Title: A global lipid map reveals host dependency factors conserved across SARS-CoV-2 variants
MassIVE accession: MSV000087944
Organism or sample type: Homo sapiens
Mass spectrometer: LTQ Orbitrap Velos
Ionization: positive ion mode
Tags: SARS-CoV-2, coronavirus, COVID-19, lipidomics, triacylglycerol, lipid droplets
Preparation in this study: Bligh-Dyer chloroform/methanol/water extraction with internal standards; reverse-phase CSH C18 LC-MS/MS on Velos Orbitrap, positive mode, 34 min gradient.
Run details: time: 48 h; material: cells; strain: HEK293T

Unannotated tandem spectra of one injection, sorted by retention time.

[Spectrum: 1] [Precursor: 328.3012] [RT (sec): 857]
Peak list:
mz 324.1303 intens 26
mz 324.0986 intens 20
mz 311.2938 intens 21
mz 310.3116 intens 51
mz 286.3127 intens 100
mz 241.1440 intens 18
mz 240.2316 intens 20
mz 230.8638 intens 21
mz 198.2417 intens 19
mz 163.0745 intens 22
mz 144.9311 intens 19
mz 138.9202 intens 18
mz 126.0999 intens 20
mz 119.1371 intens 21
mz 117.0735 intens 98
mz 106.9308 intens 19
mz 106.1398 intens 19
mz 99.0918 intens 20
END

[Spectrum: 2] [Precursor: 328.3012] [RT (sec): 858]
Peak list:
mz 311.2088 intens 32
mz 310.2833 intens 93
mz 299.3397 intens 4
mz 292.1745 intens 5
mz 286.2594 intens 100
mz 283.2025 intens 4
mz 269.2004 intens 22
mz 268.1180 intens 7
mz 257.2599 intens 2
mz 251.7765 intens 10
mz 250.7400 intens 10
mz 246.9713 intens 8
mz 241.2642 intens 6
mz 235.2751 intens 7
mz 203.1832 intens 7
mz 176.1017 intens 5
mz 174.9706 intens 5
mz 173.0398 intens 12
mz 150.0349 intens 2
mz 146.0944 intens 6
mz 123.1196 intens 7
mz 117.0312 intens 78
mz 99.0275 intens 9
mz 75.0804 intens 31
mz 72.0934 intens 5
END

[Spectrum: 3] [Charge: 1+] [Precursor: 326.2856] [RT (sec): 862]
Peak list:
mz 326.3799 intens 12
mz 326.3431 intens 18
mz 326.2860 intens 100
mz 326.1937 intens 3
mz 326.0990 intens 1
mz 325.9887 intens 1
mz 325.2733 intens 7
END

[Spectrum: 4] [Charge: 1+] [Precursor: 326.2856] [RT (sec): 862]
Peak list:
mz 309.2117 intens 27
mz 308.3257 intens 100
mz 284.3166 intens 82
mz 282.1862 intens 10
mz 274.3301 intens 34
mz 269.2255 intens 28
mz 267.2182 intens 9
mz 259.1069 intens 19
mz 251.0627 intens 25
mz 250.1609 intens 15
mz 242.2355 intens 3
mz 239.2287 intens 16
mz 200.1816 intens 10
mz 199.2442 intens 11
mz 194.1904 intens 4
mz 186.1439 intens 3
mz 184.0594 intens 21
mz 183.0828 intens 51
mz 175.1698 intens 7
mz 148.1125 intens 22
mz 133.0587 intens 4
mz 129.0768 intens 32
mz 121.1206 intens 14
mz 114.9990 intens 6
mz 94.9547 intens 3
mz 86.0157 intens 14
mz 82.0722 intens 16
END

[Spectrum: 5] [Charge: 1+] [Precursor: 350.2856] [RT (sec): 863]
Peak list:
mz 350.2854 intens 100
mz 284.1588 intens 1
mz 171.1208 intens 10
mz 143.0901 intens 1
mz 135.0843 intens 1
mz 133.1059 intens 1
mz 115.0943 intens 1
END

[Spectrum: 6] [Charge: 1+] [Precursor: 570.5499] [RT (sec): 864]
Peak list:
mz 553.4445 intens 24
mz 552.4565 intens 14
mz 496.5143 intens 12
mz 488.3021 intens 5
mz 371.2113 intens 6
mz 328.2502 intens 11
mz 310.3162 intens 2
mz 297.0382 intens 2
mz 292.2282 intens 6
mz 272.2460 intens 100
mz 268.3205 intens 2
mz 254.2308 intens 15
mz 226.0872 intens 3
mz 225.1335 intens 41
mz 207.2300 intens 5
mz 195.1123 intens 3
mz 191.1211 intens 2
mz 177.1559 intens 3
mz 163.1326 intens 3
mz 158.1646 intens 3
mz 153.0840 intens 3
mz 151.1248 intens 11
mz 150.1253 intens 3
mz 149.1300 intens 7
mz 137.0476 intens 8
mz 134.9579 intens 12
mz 123.1494 intens 6
mz 121.0347 intens 4
END

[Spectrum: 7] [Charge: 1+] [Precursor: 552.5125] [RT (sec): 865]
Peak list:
mz 311.2802 intens 100
mz 299.3171 intens 12
mz 283.2426 intens 57
mz 271.2678 intens 7
mz 268.2643 intens 29
mz 240.2181 intens 20
END

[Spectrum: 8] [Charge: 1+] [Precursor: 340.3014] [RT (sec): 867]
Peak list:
mz 340.3015 intens 100
mz 266.2577 intens 1
mz 97.1016 intens 1
END

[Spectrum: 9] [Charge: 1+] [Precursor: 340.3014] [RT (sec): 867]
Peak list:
mz 322.2365 intens 100
mz 312.3635 intens 21
mz 303.3271 intens 7
mz 265.0635 intens 11
mz 254.2467 intens 3
mz 227.2495 intens 9
mz 206.1877 intens 4
mz 201.1230 intens 3
mz 196.2292 intens 10
mz 194.1678 intens 4
mz 180.2311 intens 4
mz 159.1900 intens 3
mz 144.0829 intens 3
mz 135.0578 intens 18
mz 126.1219 intens 5
mz 114.1232 intens 9
mz 111.1463 intens 6
END

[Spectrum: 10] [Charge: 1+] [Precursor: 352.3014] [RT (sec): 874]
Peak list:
mz 352.2971 intens 100
mz 315.3615 intens 1
mz 225.7717 intens 1
END

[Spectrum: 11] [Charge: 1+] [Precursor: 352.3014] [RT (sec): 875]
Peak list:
mz 335.3558 intens 57
mz 334.2807 intens 100
mz 317.2863 intens 14
mz 316.3463 intens 8
mz 309.2274 intens 10
mz 307.3250 intens 48
mz 302.2780 intens 5
mz 293.1188 intens 13
mz 292.2173 intens 5
mz 291.2896 intens 24
mz 289.1037 intens 3
mz 279.1441 intens 7
mz 276.3307 intens 6
mz 269.8560 intens 8
mz 253.1936 intens 5
mz 234.2794 intens 40
mz 219.2663 intens 19
mz 204.2558 intens 10
mz 203.2533 intens 10
mz 173.1693 intens 41
mz 172.2168 intens 15
mz 171.2096 intens 38
mz 152.9358 intens 15
mz 137.1641 intens 6
mz 132.9488 intens 5
mz 122.1109 intens 11
mz 109.1154 intens 9
END

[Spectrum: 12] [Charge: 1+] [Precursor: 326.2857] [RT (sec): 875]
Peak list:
mz 326.3749 intens 12
mz 326.3386 intens 8
mz 326.2861 intens 100
mz 326.2302 intens 2
mz 326.1940 intens 3
mz 326.1041 intens 1
mz 325.3305 intens 1
mz 325.2738 intens 6
END

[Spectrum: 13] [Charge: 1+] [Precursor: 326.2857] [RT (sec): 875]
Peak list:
mz 317.3018 intens 6
mz 309.2702 intens 52
mz 308.3386 intens 100
mz 293.1206 intens 6
mz 284.3383 intens 5
mz 283.2797 intens 5
mz 267.2483 intens 14
mz 266.2453 intens 15
mz 264.1928 intens 18
mz 262.3087 intens 8
mz 258.0821 intens 8
mz 254.2436 intens 5
mz 251.1815 intens 21
mz 230.1824 intens 10
mz 221.1082 intens 5
mz 215.2178 intens 2
mz 183.1681 intens 63
mz 174.8911 intens 15
mz 171.0863 intens 4
mz 165.1729 intens 10
mz 160.1629 intens 13
mz 143.9008 intens 3
mz 137.0657 intens 7
mz 136.0372 intens 18
mz 135.1317 intens 13
mz 132.1722 intens 3
mz 107.9585 intens 7
mz 88.0829 intens 2
END

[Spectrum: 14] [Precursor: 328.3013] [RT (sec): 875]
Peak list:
mz 328.3013 intens 100
mz 310.3109 intens 1
mz 304.2328 intens 1
mz 286.3115 intens 2
mz 286.2213 intens 2
mz 278.7931 intens 1
mz 186.0572 intens 1
mz 117.0734 intens 3
mz 92.9011 intens 1
mz 91.9788 intens 1
END

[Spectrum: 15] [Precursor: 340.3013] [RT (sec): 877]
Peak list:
mz 340.3969 intens 1
mz 340.3584 intens 52
mz 340.3015 intens 100
mz 340.2078 intens 5
mz 340.1128 intens 1
mz 339.3459 intens 12
mz 339.2898 intens 19
END

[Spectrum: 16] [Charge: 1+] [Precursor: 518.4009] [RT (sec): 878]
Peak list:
mz 501.4265 intens 89
mz 500.4010 intens 100
mz 499.2309 intens 34
mz 496.5280 intens 21
mz 486.5399 intens 15
mz 483.5141 intens 23
mz 482.4655 intens 14
mz 480.4554 intens 17
mz 463.3570 intens 14
mz 460.4320 intens 33
mz 459.3777 intens 28
mz 451.1476 intens 11
mz 448.4479 intens 32
mz 437.4390 intens 15
mz 434.1600 intens 20
mz 433.4275 intens 33
mz 431.4207 intens 72
mz 430.4514 intens 15
mz 426.4746 intens 12
mz 419.4502 intens 12
mz 402.3053 intens 14
mz 373.4301 intens 15
mz 364.2315 intens 26
mz 353.8420 intens 19
mz 352.1885 intens 16
mz 351.2930 intens 39
mz 311.2639 intens 22
mz 155.9540 intens 12
END

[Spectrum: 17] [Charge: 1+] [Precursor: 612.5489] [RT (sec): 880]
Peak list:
mz 595.5693 intens 4
mz 531.5815 intens 33
mz 530.5020 intens 100
mz 504.4826 intens 4
mz 357.0538 intens 4
mz 349.2531 intens 5
mz 348.3227 intens 44
mz 331.3758 intens 10
mz 321.2900 intens 5
mz 320.2794 intens 44
mz 303.2188 intens 10
END

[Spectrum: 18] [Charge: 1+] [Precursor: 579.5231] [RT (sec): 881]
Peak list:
mz 562.3680 intens 6
mz 561.3757 intens 4
mz 521.4604 intens 100
mz 503.4037 intens 34
mz 497.1824 intens 2
mz 413.0552 intens 3
mz 323.3969 intens 3
END

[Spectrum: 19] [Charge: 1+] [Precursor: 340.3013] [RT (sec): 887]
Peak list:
mz 340.3942 intens 1
mz 340.3578 intens 45
mz 340.3013 intens 100
mz 340.2100 intens 4
mz 340.1138 intens 1
mz 339.3453 intens 9
mz 339.2892 intens 17
END

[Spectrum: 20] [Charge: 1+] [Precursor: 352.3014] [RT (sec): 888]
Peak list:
mz 352.2977 intens 100
mz 324.0147 intens 1
mz 171.1208 intens 1
END

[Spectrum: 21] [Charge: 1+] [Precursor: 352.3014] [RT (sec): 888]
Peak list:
mz 337.4197 intens 27
mz 335.9678 intens 8
mz 335.3118 intens 78
mz 334.3076 intens 100
mz 324.3138 intens 54
mz 317.3484 intens 7
mz 294.3432 intens 22
mz 292.2581 intens 12
mz 291.2680 intens 55
mz 290.3322 intens 24
mz 280.3347 intens 15
mz 269.0718 intens 21
mz 267.1444 intens 11
mz 247.9845 intens 26
mz 228.7578 intens 12
mz 228.0576 intens 59
mz 226.1964 intens 28
mz 222.1877 intens 18
mz 221.1959 intens 15
mz 218.7993 intens 18
mz 217.8200 intens 57
mz 214.0869 intens 8
mz 185.2385 intens 23
mz 173.1844 intens 59
mz 154.1839 intens 18
mz 143.1238 intens 9
mz 118.1573 intens 17
mz 102.0741 intens 10
END

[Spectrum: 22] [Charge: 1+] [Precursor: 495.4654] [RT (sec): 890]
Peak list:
mz 478.4836 intens 13
mz 477.3264 intens 100
mz 463.3979 intens 12
mz 459.4174 intens 8
mz 447.2943 intens 7
mz 439.3837 intens 51
mz 437.1679 intens 22
mz 435.4976 intens 75
mz 427.2872 intens 7
mz 422.4918 intens 10
mz 420.8181 intens 6
mz 413.0434 intens 11
mz 408.4847 intens 7
mz 407.3034 intens 17
mz 384.3267 intens 10
mz 375.3528 intens 15
mz 341.2867 intens 8
mz 331.0655 intens 11
mz 267.2012 intens 9
mz 251.2508 intens 8
mz 231.1696 intens 6
mz 218.0975 intens 6
mz 211.2525 intens 7
mz 187.9545 intens 7
mz 185.2342 intens 10
mz 184.1325 intens 7
mz 137.1691 intens 10
mz 111.1222 intens 11
END

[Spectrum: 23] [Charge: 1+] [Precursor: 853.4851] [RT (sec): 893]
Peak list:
mz 835.5153 intens 4
mz 766.5179 intens 10
mz 765.5430 intens 15
mz 597.3656 intens 5
mz 435.3186 intens 3
mz 286.9691 intens 100
END

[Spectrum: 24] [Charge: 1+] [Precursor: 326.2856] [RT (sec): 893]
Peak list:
mz 326.2859 intens 100
mz 192.9236 intens 1
END

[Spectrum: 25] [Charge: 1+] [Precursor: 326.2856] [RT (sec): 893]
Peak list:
mz 316.3564 intens 65
mz 308.2398 intens 32
mz 294.3105 intens 51
mz 290.3275 intens 16
mz 282.1036 intens 39
mz 281.2108 intens 42
mz 279.3350 intens 33
mz 273.2080 intens 31
mz 272.2508 intens 24
mz 270.2578 intens 21
mz 269.3058 intens 16
mz 258.0921 intens 55
mz 242.1936 intens 39
mz 231.1856 intens 6
mz 221.2417 intens 6
mz 214.1083 intens 6
mz 204.7729 intens 5
mz 202.1639 intens 14
mz 183.1668 intens 100
mz 171.2036 intens 22
mz 155.1838 intens 11
mz 148.9597 intens 52
mz 126.0719 intens 5
mz 121.0245 intens 20
mz 102.1098 intens 12
mz 95.1099 intens 16
mz 84.0658 intens 16
mz 82.0982 intens 13
END

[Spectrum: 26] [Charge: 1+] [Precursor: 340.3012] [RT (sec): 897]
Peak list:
mz 340.3012 intens 100
mz 312.3238 intens 1
END

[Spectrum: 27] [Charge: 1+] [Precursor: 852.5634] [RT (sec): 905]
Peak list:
mz 775.8534 intens 7
mz 770.5511 intens 7
mz 765.4563 intens 22
mz 581.4202 intens 6
mz 510.8695 intens 7
mz 493.3479 intens 8
mz 459.2756 intens 6
mz 436.9412 intens 7
mz 411.2491 intens 7
mz 325.3923 intens 7
mz 286.9911 intens 76
mz 244.7424 intens 6
mz 221.1832 intens 6
mz 218.9748 intens 6
mz 184.0741 intens 100
mz 176.8858 intens 6
mz 162.9660 intens 7
mz 133.8396 intens 6
END

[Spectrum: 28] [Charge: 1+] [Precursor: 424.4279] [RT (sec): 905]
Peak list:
mz 415.9668 intens 11
mz 407.3688 intens 34
mz 406.2839 intens 40
mz 392.4450 intens 16
mz 389.0265 intens 12
mz 388.3258 intens 4
mz 383.0267 intens 4
mz 382.4241 intens 3
mz 380.1733 intens 9
mz 367.1403 intens 6
mz 357.2476 intens 6
mz 356.2537 intens 4
mz 355.4041 intens 4
mz 354.2158 intens 7
mz 349.0262 intens 3
mz 329.2307 intens 6
mz 327.3611 intens 4
mz 326.3331 intens 5
mz 312.3600 intens 6
mz 304.3580 intens 5
mz 301.1697 intens 100
mz 278.1127 intens 71
mz 277.1622 intens 42
mz 265.1129 intens 5
mz 225.1759 intens 41
mz 219.8354 intens 4
mz 215.1653 intens 4
mz 214.1654 intens 5
END

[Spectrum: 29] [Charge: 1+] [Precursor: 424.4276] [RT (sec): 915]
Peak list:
mz 415.8376 intens 3
mz 415.1968 intens 7
mz 407.3862 intens 57
mz 406.3803 intens 27
mz 392.3830 intens 6
mz 382.4519 intens 3
mz 367.4403 intens 2
mz 366.3446 intens 17
mz 364.0192 intens 4
mz 361.1998 intens 2
mz 358.2103 intens 7
mz 354.2009 intens 3
mz 343.2894 intens 5
mz 337.3572 intens 3
mz 329.3105 intens 7
mz 326.1378 intens 9
mz 311.3259 intens 3
mz 308.8943 intens 5
mz 302.1468 intens 3
mz 301.1152 intens 100
mz 286.2820 intens 7
mz 225.2218 intens 29
mz 167.8939 intens 3
mz 164.1655 intens 5
mz 128.0786 intens 2
mz 119.1047 intens 4
mz 115.0791 intens 3
mz 105.1159 intens 14
END

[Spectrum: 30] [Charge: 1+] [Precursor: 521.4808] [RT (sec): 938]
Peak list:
mz 512.9196 intens 4
mz 504.4155 intens 25
mz 503.4991 intens 81
mz 502.5460 intens 100
mz 490.3498 intens 6
mz 479.3851 intens 4
mz 477.1111 intens 3
mz 476.3223 intens 4
mz 463.4383 intens 31
mz 462.6858 intens 6
mz 434.5087 intens 13
mz 433.4316 intens 4
mz 432.3048 intens 3
mz 356.0837 intens 9
mz 354.3888 intens 4
mz 353.2797 intens 4
mz 352.4062 intens 4
mz 297.3043 intens 5
mz 285.2573 intens 9
mz 283.2846 intens 8
mz 282.3127 intens 6
mz 279.3132 intens 4
mz 269.2765 intens 4
mz 265.2168 intens 6
mz 264.2574 intens 31
mz 247.0864 intens 4
mz 221.1183 intens 4
mz 195.1731 intens 4
END

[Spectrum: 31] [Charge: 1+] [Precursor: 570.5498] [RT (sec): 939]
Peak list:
mz 553.4863 intens 2
mz 514.5996 intens 2
mz 496.5456 intens 14
mz 328.3939 intens 11
mz 283.2826 intens 2
mz 272.2846 intens 100
mz 271.3386 intens 5
mz 254.2880 intens 21
mz 225.1782 intens 48
mz 207.2405 intens 4
mz 172.2008 intens 4
mz 163.0873 intens 3
mz 158.1461 intens 4
mz 153.1496 intens 3
mz 151.1460 intens 3
mz 149.0889 intens 8
mz 144.1847 intens 3
mz 137.1463 intens 5
mz 135.0419 intens 11
mz 125.1195 intens 2
mz 123.1365 intens 6
mz 121.0963 intens 5
END

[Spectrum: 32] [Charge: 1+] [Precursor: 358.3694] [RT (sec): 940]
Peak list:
mz 358.3672 intens 100
mz 354.2249 intens 3
mz 341.3972 intens 27
mz 323.4030 intens 3
mz 316.2049 intens 15
mz 312.3424 intens 14
mz 296.2657 intens 13
mz 289.1432 intens 17
mz 282.7778 intens 2
mz 273.2698 intens 5
mz 270.2437 intens 16
mz 251.2518 intens 7
mz 250.2861 intens 4
mz 248.1879 intens 9
mz 242.1934 intens 11
mz 223.1037 intens 6
mz 216.1982 intens 3
mz 214.2267 intens 5
mz 147.1395 intens 12
mz 116.0761 intens 4
mz 115.0870 intens 23
mz 106.0428 intens 7
mz 89.1108 intens 5
END

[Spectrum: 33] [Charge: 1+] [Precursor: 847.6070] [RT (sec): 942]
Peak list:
mz 830.6295 intens 30
mz 829.6847 intens 50
mz 828.6310 intens 32
mz 803.8964 intens 34
mz 789.8431 intens 60
mz 788.5608 intens 32
mz 787.7516 intens 25
mz 773.5184 intens 37
mz 760.5193 intens 19
mz 746.6987 intens 26
mz 743.6475 intens 21
mz 735.7184 intens 20
mz 703.7507 intens 19
mz 700.6521 intens 23
mz 680.5591 intens 48
mz 662.7364 intens 100
mz 626.6240 intens 21
mz 608.7682 intens 22
mz 604.7314 intens 19
mz 585.6046 intens 34
mz 565.9584 intens 38
mz 517.1674 intens 19
mz 509.3837 intens 68
mz 507.3922 intens 22
mz 491.4056 intens 31
mz 463.3317 intens 19
mz 459.3491 intens 53
mz 283.0996 intens 52
END

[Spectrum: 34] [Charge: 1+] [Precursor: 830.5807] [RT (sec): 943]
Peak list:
mz 812.7097 intens 13
mz 810.9700 intens 5
mz 794.6313 intens 6
mz 787.4484 intens 8
mz 778.3036 intens 5
mz 772.4113 intens 5
mz 771.5551 intens 15
mz 770.3323 intens 5
mz 761.9222 intens 4
mz 754.6851 intens 9
mz 749.2746 intens 9
mz 748.4088 intens 9
mz 745.4698 intens 4
mz 744.4702 intens 9
mz 743.5114 intens 100
mz 727.5958 intens 5
mz 714.4530 intens 5
mz 707.5413 intens 5
mz 674.6331 intens 5
mz 654.9327 intens 4
mz 647.6087 intens 9
mz 645.5426 intens 14
mz 630.7084 intens 4
mz 573.3208 intens 4
mz 571.6002 intens 4
mz 570.6058 intens 37
mz 524.4251 intens 6
mz 183.8939 intens 8
END

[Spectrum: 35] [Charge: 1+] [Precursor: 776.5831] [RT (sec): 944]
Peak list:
mz 758.7427 intens 6
mz 717.4675 intens 19
mz 593.6063 intens 3
mz 522.3952 intens 100
mz 504.4084 intens 52
mz 184.0553 intens 42
END

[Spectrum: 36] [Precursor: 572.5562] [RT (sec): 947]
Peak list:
mz 555.5449 intens 5
mz 554.6373 intens 7
mz 498.6022 intens 8
mz 329.3629 intens 14
mz 328.3334 intens 9
mz 274.3232 intens 27
mz 273.2591 intens 100
mz 272.2430 intens 75
mz 255.2555 intens 17
mz 254.2962 intens 16
mz 227.2094 intens 8
mz 226.2177 intens 38
mz 225.1685 intens 51
mz 208.2028 intens 5
mz 207.1957 intens 5
mz 177.1263 intens 3
mz 172.1956 intens 4
mz 163.0900 intens 4
mz 159.1773 intens 3
mz 158.1545 intens 4
mz 149.0438 intens 8
mz 138.0862 intens 4
mz 137.1037 intens 5
mz 136.0708 intens 4
mz 135.0267 intens 10
mz 123.0726 intens 7
mz 122.0917 intens 4
mz 120.9942 intens 8
END

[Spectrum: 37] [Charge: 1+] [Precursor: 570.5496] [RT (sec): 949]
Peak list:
mz 514.6511 intens 2
mz 496.5484 intens 14
mz 328.3139 intens 15
mz 310.3570 intens 2
mz 272.3245 intens 100
mz 254.3030 intens 18
mz 225.2101 intens 50
mz 223.2795 intens 2
mz 207.1906 intens 4
mz 163.2024 intens 2
mz 158.1855 intens 3
mz 151.1961 intens 4
mz 135.0804 intens 9
mz 123.0722 intens 6
mz 121.1475 intens 6
END

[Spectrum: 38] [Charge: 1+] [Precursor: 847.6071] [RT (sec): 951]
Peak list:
mz 836.5266 intens 70
mz 829.6118 intens 88
mz 828.7328 intens 26
mz 815.7444 intens 26
mz 814.6389 intens 20
mz 789.7156 intens 100
mz 789.0287 intens 95
mz 786.8017 intens 37
mz 762.9732 intens 32
mz 746.6885 intens 32
mz 706.7952 intens 29
mz 663.6251 intens 24
mz 662.8240 intens 27
mz 648.5623 intens 66
mz 625.7526 intens 36
mz 586.4841 intens 55
mz 575.5790 intens 20
mz 565.6510 intens 43
mz 509.3315 intens 26
mz 508.3916 intens 42
mz 506.4039 intens 44
mz 475.4935 intens 21
mz 463.3533 intens 34
mz 462.3698 intens 23
mz 461.1956 intens 23
mz 284.0674 intens 18
mz 283.0131 intens 64
mz 223.0791 intens 22
END

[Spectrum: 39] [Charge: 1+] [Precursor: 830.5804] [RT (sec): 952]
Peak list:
mz 812.6204 intens 31
mz 787.1575 intens 5
mz 772.6280 intens 48
mz 771.5291 intens 15
mz 767.7922 intens 5
mz 745.6119 intens 9
mz 744.6058 intens 10
mz 743.4823 intens 100
mz 731.5389 intens 9
mz 729.6573 intens 6
mz 685.6805 intens 5
mz 645.6355 intens 10
mz 623.5391 intens 4
mz 588.3851 intens 7
mz 576.4882 intens 5
mz 571.5911 intens 23
mz 570.6024 intens 43
mz 551.7520 intens 5
mz 523.5416 intens 5
mz 521.6228 intens 6
mz 518.2241 intens 6
mz 516.9932 intens 7
mz 491.2877 intens 7
mz 475.2380 intens 4
mz 463.3292 intens 6
mz 266.0330 intens 13
mz 185.1274 intens 8
mz 184.0259 intens 7
END

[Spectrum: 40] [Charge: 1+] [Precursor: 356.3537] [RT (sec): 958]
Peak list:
mz 356.3579 intens 100
mz 298.2633 intens 3
mz 297.2431 intens 6
mz 282.3294 intens 7
mz 265.2108 intens 4
mz 249.2218 intens 3
mz 227.2643 intens 2
mz 221.1675 intens 5
mz 209.0987 intens 4
mz 106.0486 intens 2
END

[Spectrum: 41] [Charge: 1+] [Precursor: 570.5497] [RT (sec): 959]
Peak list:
mz 553.4829 intens 4
mz 496.5520 intens 11
mz 328.2968 intens 11
mz 272.2969 intens 100
mz 271.2888 intens 4
mz 254.2776 intens 25
mz 225.1404 intens 42
mz 209.2358 intens 2
mz 207.1257 intens 4
mz 163.1019 intens 4
mz 153.1602 intens 4
mz 149.1367 intens 7
mz 137.1245 intens 5
mz 135.0663 intens 10
mz 123.0672 intens 5
mz 121.1483 intens 7
END

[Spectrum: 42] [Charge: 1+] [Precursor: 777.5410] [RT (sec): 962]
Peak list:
mz 592.5314 intens 10
mz 570.5495 intens 27
mz 207.9990 intens 100
mz 184.0740 intens 5
mz 120.9666 intens 13
mz 110.0217 intens 3
END

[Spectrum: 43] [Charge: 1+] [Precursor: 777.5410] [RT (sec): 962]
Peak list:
mz 718.5601 intens 5
mz 717.5433 intens 7
mz 691.1616 intens 3
mz 690.4678 intens 80
mz 679.6440 intens 26
mz 678.8105 intens 4
mz 610.5374 intens 5
mz 592.5686 intens 31
mz 570.6115 intens 71
mz 569.7499 intens 3
mz 461.2936 intens 3
mz 207.9735 intens 100
mz 184.0651 intens 4
END

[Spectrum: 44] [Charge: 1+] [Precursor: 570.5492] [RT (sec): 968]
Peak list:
mz 514.5546 intens 3
mz 496.5024 intens 12
mz 328.2966 intens 15
mz 272.2781 intens 100
mz 271.2232 intens 7
mz 254.2743 intens 25
mz 225.1435 intens 48
mz 207.1775 intens 3
mz 172.1991 intens 3
mz 163.1792 intens 3
mz 158.1789 intens 4
mz 153.1366 intens 4
mz 151.1343 intens 3
mz 137.1016 intens 4
mz 135.1302 intens 11
mz 123.0958 intens 4
mz 121.0604 intens 6
END

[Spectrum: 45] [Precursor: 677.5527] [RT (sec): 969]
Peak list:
mz 186.0782 intens 13
mz 185.0777 intens 30
mz 184.0977 intens 3
mz 184.0740 intens 100
END

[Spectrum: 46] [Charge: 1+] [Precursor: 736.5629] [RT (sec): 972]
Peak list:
mz 719.5940 intens 22
mz 718.5471 intens 100
mz 704.7236 intens 3
mz 680.8279 intens 3
mz 679.6199 intens 4
mz 678.5814 intens 41
mz 677.5111 intens 6
mz 648.9189 intens 5
mz 635.6422 intens 3
mz 628.9696 intens 4
mz 612.5469 intens 3
mz 607.5323 intens 5
mz 595.5176 intens 56
mz 593.9838 intens 2
mz 586.0925 intens 3
mz 567.7313 intens 3
mz 551.5286 intens 16
mz 550.5439 intens 3
mz 549.9086 intens 4
mz 533.6334 intens 3
mz 512.4721 intens 3
mz 495.4655 intens 5
mz 483.2444 intens 3
mz 349.3405 intens 4
mz 231.2410 intens 3
mz 184.7914 intens 4
mz 184.0226 intens 86
mz 169.0628 intens 2
END

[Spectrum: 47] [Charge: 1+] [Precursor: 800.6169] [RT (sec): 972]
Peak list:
mz 741.4603 intens 13
mz 717.0773 intens 5
mz 715.3008 intens 4
mz 713.4944 intens 63
mz 712.4905 intens 65
mz 617.4541 intens 100
mz 616.5052 intens 10
mz 595.4729 intens 28
mz 571.9885 intens 4
mz 570.5538 intens 8
mz 513.2416 intens 6
mz 470.2664 intens 17
mz 461.2546 intens 19
mz 460.2566 intens 20
mz 459.2515 intens 8
mz 434.4517 intens 4
mz 353.2029 intens 4
mz 340.2946 intens 9
mz 339.2903 intens 4
mz 196.8241 intens 4
mz 184.0742 intens 42
mz 182.1141 intens 4
mz 171.8887 intens 3
mz 156.2016 intens 3
mz 146.9824 intens 52
mz 142.9488 intens 4
mz 95.9305 intens 3
END

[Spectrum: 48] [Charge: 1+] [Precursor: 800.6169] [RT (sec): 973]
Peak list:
mz 781.5460 intens 3
mz 742.5567 intens 2
mz 741.5064 intens 100
mz 740.6738 intens 12
mz 713.5550 intens 34
mz 712.5207 intens 47
mz 617.5026 intens 12
mz 570.5800 intens 9
mz 569.6866 intens 2
mz 462.3214 intens 3
mz 461.3494 intens 11
mz 460.2711 intens 17
mz 459.2448 intens 9
mz 231.0376 intens 5
mz 184.1055 intens 3
END

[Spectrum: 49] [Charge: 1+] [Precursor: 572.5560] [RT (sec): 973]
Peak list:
mz 515.6083 intens 4
mz 497.6639 intens 13
mz 330.3543 intens 3
mz 329.3387 intens 14
mz 328.3492 intens 10
mz 274.3364 intens 20
mz 273.3260 intens 100
mz 272.3230 intens 83
mz 255.2834 intens 21
mz 254.3170 intens 19
mz 227.2110 intens 7
mz 226.2349 intens 42
mz 225.1349 intens 45
mz 208.2616 intens 5
mz 207.1035 intens 5
mz 172.2020 intens 4
mz 153.1720 intens 4
mz 151.0869 intens 4
mz 150.1412 intens 5
mz 149.0699 intens 7
mz 137.1025 intens 6
mz 136.1287 intens 7
mz 135.0838 intens 13
mz 125.1418 intens 3
mz 124.1526 intens 6
mz 123.0625 intens 9
mz 122.0857 intens 3
mz 121.0534 intens 7
END

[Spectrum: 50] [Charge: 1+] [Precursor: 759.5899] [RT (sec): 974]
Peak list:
mz 741.5719 intens 84
mz 716.3763 intens 11
mz 709.5379 intens 37
mz 701.6569 intens 29
mz 700.3855 intens 96
mz 699.4296 intens 16
mz 685.3980 intens 16
mz 618.7346 intens 45
mz 617.3599 intens 9
mz 574.6279 intens 11
mz 573.6235 intens 48
mz 572.5812 intens 21
mz 570.3768 intens 10
mz 557.3121 intens 17
mz 503.9918 intens 8
mz 503.1560 intens 24
mz 489.1068 intens 36
mz 447.1035 intens 39
mz 443.4345 intens 9
mz 433.1311 intens 100
mz 430.1580 intens 10
mz 429.2609 intens 13
mz 371.2379 intens 19
mz 354.9818 intens 7
mz 351.0678 intens 7
mz 340.3593 intens 13
mz 194.9332 intens 14
mz 183.9946 intens 11
END

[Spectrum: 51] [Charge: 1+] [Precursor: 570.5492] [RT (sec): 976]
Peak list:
mz 328.3959 intens 12
mz 283.3047 intens 3
mz 272.3269 intens 100
mz 254.3201 intens 19
mz 225.2461 intens 43
mz 207.1905 intens 5
mz 163.1907 intens 4
mz 158.1948 intens 4
mz 151.1743 intens 3
mz 150.1744 intens 2
mz 149.1095 intens 6
mz 137.0583 intens 6
mz 135.1090 intens 9
mz 123.1214 intens 6
mz 121.1275 intens 5
END
